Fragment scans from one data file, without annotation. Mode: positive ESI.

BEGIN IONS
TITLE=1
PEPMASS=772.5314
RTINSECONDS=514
184.0735 100
END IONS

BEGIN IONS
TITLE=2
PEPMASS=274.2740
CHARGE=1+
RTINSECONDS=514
57.9415 1
161.9634 1
194.7347 1
260.5123 1
274.2742 100
END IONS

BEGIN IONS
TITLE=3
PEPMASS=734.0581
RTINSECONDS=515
184.0734 100
END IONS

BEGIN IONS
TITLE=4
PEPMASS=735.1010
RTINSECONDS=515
184.0734 100
185.0769 4
END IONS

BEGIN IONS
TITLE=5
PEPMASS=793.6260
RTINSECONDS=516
184.0735 100
185.0773 10
608.5583 8
735.5670 8
END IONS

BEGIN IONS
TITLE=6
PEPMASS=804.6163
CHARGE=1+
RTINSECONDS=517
184.0735 100
END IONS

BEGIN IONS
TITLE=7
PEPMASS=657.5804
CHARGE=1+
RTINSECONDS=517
51.9769 12
81.0700 19
95.0857 20
518.0959 20
657.5770 100
END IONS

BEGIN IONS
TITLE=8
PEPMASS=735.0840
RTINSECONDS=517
184.0734 100
185.0769 6
END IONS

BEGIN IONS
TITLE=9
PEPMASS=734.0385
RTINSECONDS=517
184.0735 100
END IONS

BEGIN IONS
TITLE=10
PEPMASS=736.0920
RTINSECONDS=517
184.0735 100
185.0770 17
END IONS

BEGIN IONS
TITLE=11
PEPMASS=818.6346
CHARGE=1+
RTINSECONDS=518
184.0736 100
633.5721 6
760.5870 12
END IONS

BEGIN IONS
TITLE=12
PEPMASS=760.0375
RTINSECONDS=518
184.0734 100
END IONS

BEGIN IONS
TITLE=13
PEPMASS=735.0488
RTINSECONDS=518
184.0735 100
185.0771 4
END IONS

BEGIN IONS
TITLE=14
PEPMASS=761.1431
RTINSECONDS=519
184.0734 100
END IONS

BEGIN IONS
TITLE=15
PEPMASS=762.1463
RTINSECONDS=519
184.0734 100
185.0769 16
END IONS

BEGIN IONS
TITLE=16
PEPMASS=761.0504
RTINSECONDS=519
184.0733 100
END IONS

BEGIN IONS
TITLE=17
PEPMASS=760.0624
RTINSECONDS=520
184.0734 100
END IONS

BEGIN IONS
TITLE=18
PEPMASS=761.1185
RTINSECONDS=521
184.0735 100
185.0770 4
END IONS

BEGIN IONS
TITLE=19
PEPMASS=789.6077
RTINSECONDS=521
95.0857 4
184.0735 26
185.0771 9
186.0778 6
265.2528 5
605.5510 100
END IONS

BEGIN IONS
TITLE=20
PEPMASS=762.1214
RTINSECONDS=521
184.0735 100
185.0770 17
END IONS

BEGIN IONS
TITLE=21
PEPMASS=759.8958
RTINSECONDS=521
184.0735 100
END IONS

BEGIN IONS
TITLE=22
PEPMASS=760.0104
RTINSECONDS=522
184.0736 100
END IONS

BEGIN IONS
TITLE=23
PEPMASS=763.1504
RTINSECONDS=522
184.0734 100
185.0769 28
186.0777 13
END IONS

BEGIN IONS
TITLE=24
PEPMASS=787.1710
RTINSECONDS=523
184.0734 100
185.0769 5
END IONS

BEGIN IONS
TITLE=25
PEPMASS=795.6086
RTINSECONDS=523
184.0736 100
185.0773 16
653.5377 5
654.5482 32
END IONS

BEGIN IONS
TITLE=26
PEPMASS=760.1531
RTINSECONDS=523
184.0735 100
END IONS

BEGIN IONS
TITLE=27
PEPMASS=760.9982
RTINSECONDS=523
184.0734 100
185.0769 6
END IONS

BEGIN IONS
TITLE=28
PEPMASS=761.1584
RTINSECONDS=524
184.0735 100
185.0770 5
END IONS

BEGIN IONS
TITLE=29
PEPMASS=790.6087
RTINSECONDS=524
95.0856 6
97.1013 4
184.0735 6
265.2527 6
352.2848 4
605.5510 100
END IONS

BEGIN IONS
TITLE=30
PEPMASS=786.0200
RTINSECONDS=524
184.0734 100
END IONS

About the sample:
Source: Homo sapiens
Acquired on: Thermo Q Exactive Orbitrap
Genotype: wild type control
Strain: 22Rv1
Material: prostate cancer cells
Extract: butanol-methanol 1:1
Run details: chromatography: Reversed phase; Acquity CSH C18 (100 x 2.1mm, 1.7um); condition: 22rv1_CTL
Data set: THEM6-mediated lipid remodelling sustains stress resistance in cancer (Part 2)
